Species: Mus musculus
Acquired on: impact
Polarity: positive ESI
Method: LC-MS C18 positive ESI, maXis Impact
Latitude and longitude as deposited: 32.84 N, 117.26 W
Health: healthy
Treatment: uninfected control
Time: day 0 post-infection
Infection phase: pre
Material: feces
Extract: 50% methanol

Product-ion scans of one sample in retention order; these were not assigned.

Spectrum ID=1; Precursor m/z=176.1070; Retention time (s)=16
70.071: 100.0
98.066: 4.9
113.076: 50.9
114.061: 4.2
116.076: 9.5
130.101: 7.1
159.081: 10.1
END

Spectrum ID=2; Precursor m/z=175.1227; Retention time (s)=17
70.071: 100.0
71.055: 3.3
71.074: 5.2
84.086: 5.6
84.965: 3.6
98.065: 5.1
101.013: 8.1
103.025: 3.1
113.074: 11.8
116.076: 19.7
119.025: 10.3
130.102: 16.7
131.005: 3.4
131.020: 4.0
143.021: 3.6
158.094: 4.1
161.030: 5.1
173.033: 3.3
173.083: 3.5
END

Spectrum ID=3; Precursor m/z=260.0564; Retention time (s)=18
84.050: 10.7
84.087: 19.9
98.984: 13.0
101.013: 14.8
104.111: 19.9
113.012: 10.0
119.023: 28.7
125.005: 23.9
129.008: 90.2
131.023: 20.3
137.031: 10.7
143.024: 27.7
147.018: 100.0
148.020: 11.6
149.033: 13.8
155.026: 14.8
159.017: 12.0
161.034: 41.6
173.032: 26.3
177.029: 14.5
184.077: 17.0
219.040: 21.9
END

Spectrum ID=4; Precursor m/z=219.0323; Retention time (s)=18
83.004: 8.5
84.087: 8.9
101.013: 67.3
102.015: 6.6
103.010: 11.7
111.010: 12.3
113.013: 14.5
119.024: 90.4
120.026: 7.2
121.020: 8.6
129.008: 89.2
131.004: 12.5
131.024: 31.7
137.033: 28.4
143.023: 41.5
147.018: 100.0
148.018: 9.1
149.016: 14.4
155.023: 7.5
161.033: 32.5
173.034: 13.8
189.041: 6.6
END

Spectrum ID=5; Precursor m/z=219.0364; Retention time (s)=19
83.004: 9.3
84.087: 8.1
101.014: 63.3
111.008: 10.4
113.013: 18.7
119.023: 86.2
120.025: 14.6
121.020: 8.4
129.008: 70.2
130.009: 6.2
131.006: 9.5
131.023: 24.1
137.034: 29.7
143.023: 29.7
147.018: 100.0
148.020: 9.4
149.017: 13.4
149.033: 10.2
159.018: 7.9
161.034: 31.6
165.029: 7.2
173.033: 11.5
END

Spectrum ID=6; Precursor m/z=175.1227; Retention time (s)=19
70.071: 100.0
71.074: 4.1
72.087: 4.4
84.086: 14.3
84.965: 7.2
85.018: 3.6
98.066: 8.9
101.014: 7.7
112.996: 3.9
113.076: 21.5
115.030: 5.4
116.075: 18.2
116.991: 3.8
119.024: 15.7
130.100: 18.1
131.022: 8.8
133.036: 4.7
137.032: 5.0
143.023: 8.7
149.021: 4.9
159.078: 7.8
161.034: 5.2
END

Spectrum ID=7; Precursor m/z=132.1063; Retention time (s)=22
69.076: 17.5
70.072: 7.5
84.088: 15.1
86.102: 100.0
87.101: 3.6
132.106: 8.3
END

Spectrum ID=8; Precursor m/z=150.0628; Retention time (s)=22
61.018: 45.3
68.988: 21.9
74.030: 10.6
82.018: 19.7
84.050: 70.4
84.087: 13.4
86.998: 100.0
87.032: 14.6
87.998: 17.8
96.994: 16.1
100.029: 14.6
105.008: 83.6
106.011: 22.3
107.006: 12.4
110.014: 21.6
110.040: 31.5
118.039: 20.9
123.018: 34.6
128.024: 62.6
133.038: 16.6
135.034: 56.1
146.034: 27.6
END

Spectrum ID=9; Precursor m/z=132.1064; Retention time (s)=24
69.077: 14.1
70.072: 6.5
84.086: 13.9
86.102: 100.0
87.105: 11.4
END

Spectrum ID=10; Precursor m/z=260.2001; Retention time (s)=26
70.072: 11.5
84.050: 29.8
84.086: 100.0
86.102: 99.7
104.112: 8.4
125.003: 19.3
129.008: 18.9
129.106: 12.4
130.054: 37.3
130.092: 41.4
132.106: 63.0
136.046: 8.7
142.055: 11.1
147.019: 18.0
147.083: 15.5
147.117: 23.3
161.036: 12.0
168.105: 11.6
195.116: 22.0
200.134: 26.2
213.128: 13.1
229.045: 15.0
END

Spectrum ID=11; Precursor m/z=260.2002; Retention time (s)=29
72.087: 12.8
84.050: 17.2
84.086: 81.0
84.965: 7.3
86.102: 100.0
112.055: 12.3
125.003: 9.4
128.035: 6.9
129.009: 6.9
129.108: 16.4
130.054: 51.9
130.091: 28.5
132.106: 40.5
136.080: 9.2
143.022: 8.9
147.016: 10.1
147.081: 14.2
147.117: 7.6
182.120: 8.4
200.132: 30.8
213.126: 7.8
229.047: 15.9
END

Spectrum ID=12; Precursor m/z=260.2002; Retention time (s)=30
84.050: 23.9
84.086: 100.0
86.102: 86.5
87.038: 7.0
125.004: 6.1
126.070: 6.4
129.007: 12.0
129.107: 15.3
130.055: 33.0
130.090: 44.1
131.062: 10.3
132.106: 30.4
136.082: 6.8
143.123: 8.6
147.019: 17.0
147.081: 13.7
147.117: 22.1
148.065: 10.5
193.038: 8.0
200.134: 32.9
229.047: 6.8
234.954: 12.0
END

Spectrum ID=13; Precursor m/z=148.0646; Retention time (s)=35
61.016: 7.6
84.050: 81.3
84.086: 100.0
85.051: 8.2
85.088: 9.8
86.999: 19.6
102.059: 9.2
105.008: 16.5
105.049: 5.4
130.089: 6.0
133.039: 11.5
END

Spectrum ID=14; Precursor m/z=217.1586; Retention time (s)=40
70.071: 15.3
72.087: 100.0
73.092: 5.6
74.069: 3.1
84.087: 20.0
84.965: 7.1
86.102: 12.9
100.081: 3.1
110.075: 6.5
116.075: 31.8
118.092: 3.4
119.023: 4.0
120.089: 3.4
125.076: 3.7
128.075: 4.1
128.987: 3.1
129.007: 6.2
129.108: 8.8
142.029: 3.1
147.117: 3.8
149.016: 3.8
202.100: 4.3
END

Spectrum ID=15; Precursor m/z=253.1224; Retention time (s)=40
84.050: 6.0
84.086: 16.2
86.102: 12.6
91.060: 7.3
110.077: 35.4
120.085: 39.7
123.049: 25.5
129.107: 6.1
130.090: 11.3
132.962: 7.0
136.080: 77.1
137.050: 100.0
144.053: 6.4
147.047: 10.4
147.118: 6.2
149.074: 6.2
156.083: 5.7
162.058: 5.5
165.058: 26.0
182.083: 9.8
216.944: 14.8
234.955: 63.8
END

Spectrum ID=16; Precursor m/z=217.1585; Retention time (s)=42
70.072: 13.9
72.087: 100.0
73.090: 3.3
84.087: 13.7
84.966: 4.1
86.102: 13.9
88.958: 3.0
98.065: 3.9
98.983: 4.2
103.057: 3.8
110.100: 3.0
116.076: 32.1
116.992: 3.3
119.022: 4.2
130.089: 3.6
132.107: 3.8
149.017: 4.3
154.946: 4.2
158.929: 3.2
168.022: 3.0
194.950: 4.3
END

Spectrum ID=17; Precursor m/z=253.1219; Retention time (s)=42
84.051: 8.4
84.086: 18.5
86.101: 6.8
98.979: 10.5
110.077: 21.8
118.068: 9.0
119.051: 9.4
120.085: 29.0
123.048: 25.2
136.079: 64.7
137.050: 100.0
137.083: 8.5
147.049: 10.9
165.060: 30.1
174.987: 8.4
175.123: 6.0
182.086: 12.5
195.118: 6.3
198.934: 10.7
216.942: 5.9
234.955: 83.7
236.953: 6.1
END

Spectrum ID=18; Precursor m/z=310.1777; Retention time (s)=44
70.072: 11.6
84.050: 22.7
84.086: 12.1
98.979: 11.6
110.075: 8.9
116.075: 17.3
119.053: 9.4
120.086: 13.3
123.051: 8.3
131.087: 8.8
136.080: 100.0
150.061: 8.9
165.060: 32.0
182.085: 25.1
202.089: 10.0
213.127: 48.8
219.996: 26.8
238.006: 56.9
240.058: 8.5
247.111: 14.9
256.017: 28.8
292.133: 10.9
END

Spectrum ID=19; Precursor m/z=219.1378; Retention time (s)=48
70.070: 7.3
72.087: 84.2
73.091: 8.3
74.066: 8.7
84.087: 8.3
86.102: 100.0
95.061: 6.2
103.060: 9.7
110.076: 14.0
118.091: 6.5
120.086: 6.2
128.111: 11.2
130.071: 7.1
132.052: 9.9
132.108: 28.9
133.107: 6.6
136.934: 5.8
149.017: 11.2
158.066: 7.7
173.132: 7.0
190.970: 6.6
194.949: 8.1
END

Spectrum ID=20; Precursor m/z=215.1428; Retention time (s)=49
70.071: 28.9
72.088: 72.9
84.085: 9.9
84.965: 27.9
86.102: 4.8
98.980: 6.0
110.076: 9.6
116.076: 100.0
125.991: 9.1
129.106: 8.3
147.118: 7.7
148.950: 5.6
158.934: 5.2
158.974: 5.1
168.980: 9.4
169.064: 4.8
174.992: 9.9
176.943: 7.6
176.981: 6.6
177.014: 6.9
184.976: 6.1
194.952: 4.8
END

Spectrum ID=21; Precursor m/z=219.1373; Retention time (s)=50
60.053: 8.8
70.073: 5.4
72.087: 40.9
84.086: 11.3
86.102: 100.0
87.106: 9.8
98.980: 5.9
110.076: 11.4
120.086: 6.9
131.009: 4.5
132.106: 23.1
149.017: 3.9
173.133: 8.5
174.991: 4.3
END

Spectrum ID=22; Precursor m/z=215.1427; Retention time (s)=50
70.072: 36.1
72.086: 56.7
84.086: 15.1
84.964: 30.7
86.103: 13.0
93.054: 4.9
104.964: 6.0
110.073: 6.8
116.075: 100.0
125.075: 6.7
130.937: 7.6
140.005: 5.4
140.965: 5.0
168.975: 5.4
170.965: 4.9
174.989: 8.1
198.934: 6.4
END

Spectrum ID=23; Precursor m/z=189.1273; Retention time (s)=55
69.075: 9.8
72.087: 3.5
84.086: 12.8
86.102: 100.0
87.107: 5.9
118.947: 3.2
130.091: 5.0
132.107: 11.4
176.984: 4.6
END

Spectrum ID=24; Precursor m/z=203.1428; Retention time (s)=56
69.077: 8.1
84.085: 14.6
84.965: 5.3
86.102: 100.0
87.106: 4.3
91.058: 5.2
110.076: 8.1
120.086: 4.5
132.106: 37.7
138.968: 6.8
156.979: 11.1
174.989: 29.4
176.985: 4.8
177.981: 7.3
184.976: 9.2
END

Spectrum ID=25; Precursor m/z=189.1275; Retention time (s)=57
69.075: 5.8
84.087: 10.2
86.102: 100.0
87.106: 3.7
132.107: 20.1
143.122: 3.5
176.983: 3.0
END

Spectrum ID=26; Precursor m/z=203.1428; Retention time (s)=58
84.087: 16.2
84.964: 4.9
86.102: 100.0
98.979: 4.3
103.061: 4.7
110.076: 5.5
120.088: 4.6
132.107: 55.2
138.968: 4.2
156.978: 4.9
174.990: 26.0
184.973: 24.0
END

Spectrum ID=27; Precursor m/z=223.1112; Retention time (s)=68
70.072: 5.0
84.964: 7.2
91.062: 5.9
103.060: 25.7
110.075: 5.6
113.967: 6.5
120.085: 100.0
128.054: 4.9
130.070: 10.7
138.969: 7.5
149.017: 9.2
156.977: 6.5
162.060: 7.3
174.989: 19.0
176.987: 8.4
184.972: 19.0
186.094: 5.3
END

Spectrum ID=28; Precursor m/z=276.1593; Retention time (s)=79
86.102: 15.0
91.058: 3.6
110.076: 4.4
116.075: 3.9
130.090: 5.0
132.106: 7.6
136.080: 22.9
143.123: 6.3
157.138: 3.1
189.128: 3.4
198.934: 11.4
213.925: 3.2
216.946: 15.2
234.955: 100.0
235.955: 6.2
236.955: 6.0
252.966: 26.3
END

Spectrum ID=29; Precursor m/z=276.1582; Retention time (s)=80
86.102: 12.9
91.060: 5.2
116.074: 6.2
132.107: 7.9
136.081: 21.0
143.121: 5.9
198.936: 8.3
216.944: 11.6
234.955: 100.0
235.956: 8.6
236.953: 5.7
252.965: 25.3
END

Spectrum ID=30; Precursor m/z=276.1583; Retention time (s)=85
86.102: 9.4
91.058: 4.4
116.075: 4.3
119.054: 5.2
132.106: 7.7
136.079: 21.4
143.124: 4.4
189.127: 3.2
198.934: 8.3
213.927: 5.9
216.946: 14.3
234.955: 100.0
235.957: 7.6
236.955: 7.9
252.965: 24.7
END
